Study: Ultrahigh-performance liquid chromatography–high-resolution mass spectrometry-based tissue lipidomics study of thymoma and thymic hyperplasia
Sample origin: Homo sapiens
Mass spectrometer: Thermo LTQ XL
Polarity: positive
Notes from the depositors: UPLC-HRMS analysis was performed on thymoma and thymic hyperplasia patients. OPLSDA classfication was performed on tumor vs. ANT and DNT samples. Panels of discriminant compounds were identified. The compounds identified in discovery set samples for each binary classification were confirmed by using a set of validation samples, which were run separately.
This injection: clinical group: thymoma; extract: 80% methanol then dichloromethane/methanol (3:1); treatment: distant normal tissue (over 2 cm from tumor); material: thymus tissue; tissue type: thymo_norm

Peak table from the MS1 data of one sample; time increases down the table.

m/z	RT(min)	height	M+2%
534.482	4.46	5.7e3	-
512.271	4.46	4.9e3	-
794.802	4.46	4.6e3	-
513.655	4.46	4.5e3	-
513.691	4.46	4.1e3	-
512.765	4.46	4.1e3	-
513.681	4.46	3.7e3	-
512.474	4.48	4.2e4	-
679.704	4.48	2.0e4	-
513.529	4.48	1.6e4	-
512.583	4.48	1.5e4	-
512.416	4.48	1.4e4	-
513.462	4.48	1.4e4	-
512.434	4.48	1.3e4	-
512.250	4.48	4.8e3	-
554.548	4.48	4.6e3	-
198.705	4.50	6.4e3	-
513.622	4.50	4.6e3	-
131.117	4.50	3.7e3	-
340.356	4.51	2.3e4	-
512.308	4.51	5.0e3	-
385.414	4.51	4.9e3	-
654.542	4.53	3.7e3	-
123.055	4.54	6.1e4	-
196.825	4.54	1.1e4	-
196.821	4.60	9.9e3	-
462.145	4.61	7.8e4	9
802.592	4.61	1.7e4	-
152.070	4.65	5.1e3	-
429.404	4.67	8.1e4	2
464.371	4.67	5.8e3	-
198.711	4.72	4.6e3	-
117.138	4.74	7.2e4	-
143.154	4.74	1.1e4	-
496.507	4.76	2.3e4	-
800.576	4.78	8.5e3	-
416.371	4.78	4.8e3	-
104.106	4.80	3.0e4	-
385.344	4.80	9.9e3	-
528.496	4.80	8.6e3	-
658.621	4.80	4.8e3	-
516.424	4.81	5.7e4	-
100.111	4.81	2.8e4	-
698.496	4.81	6.1e3	-
388.340	4.81	3.5e3	-
437.344	4.83	2.3e4	-
726.527	4.83	9.5e3	-
123.091	4.85	7.7e3	-
123.055	4.87	5.9e4	-
780.550	4.87	1.3e4	-
628.585	4.89	1.3e4	14
548.516	4.90	4.6e3	-
123.055	4.92	5.8e4	-
116.106	4.92	1.2e4	-
573.489	4.92	3.8e3	-
116.143	4.96	4.6e4	-
562.564	4.96	3.9e3	-
826.592	4.98	6.3e3	-
614.595	4.98	4.1e3	-
196.820	5.01	5.4e3	-
102.125	5.03	7.4e3	-
115.086	5.03	4.7e3	-
447.381	5.03	4.2e3	-
547.517	5.05	7.2e3	-
652.632	5.05	5.9e3	-
686.179	5.05	3.7e3	39
139.049	5.07	6.1e3	-
678.503	5.07	4.0e3	-
123.055	5.09	5.9e4	-
680.580	5.09	6.0e3	-
218.138	5.09	3.9e3	-
141.113	5.11	2.4e4	-
114.091	5.11	6.7e3	-
626.212	5.16	3.8e3	-
704.519	5.16	3.5e3	-
144.101	5.18	2.6e4	-
830.566	5.18	1.2e4	-
754.535	5.18	5.8e3	-
118.141	5.18	3.7e3	-
123.055	5.20	6.2e4	-
530.345	5.25	1.9e4	-
117.101	5.27	4.2e3	-
130.158	5.29	3.9e4	-
104.106	5.29	2.7e4	-
166.086	5.31	6.1e3	-
172.096	5.31	4.4e3	-
125.070	5.33	6.6e3	-
324.216	5.34	4.3e4	-
122.125	5.34	5.4e3	-
130.122	5.34	5.4e3	-
356.351	5.34	4.2e3	-
726.529	5.36	8.2e4	9
198.711	5.36	4.0e3	-
698.497	5.38	6.4e4	6
176.106	5.42	3.8e3	-
1153.716	5.45	2.5e4	20
826.592	5.45	1.0e4	-
628.584	5.45	7.2e3	22
1170.744	5.45	5.6e3	-
470.418	5.47	7.1e3	-
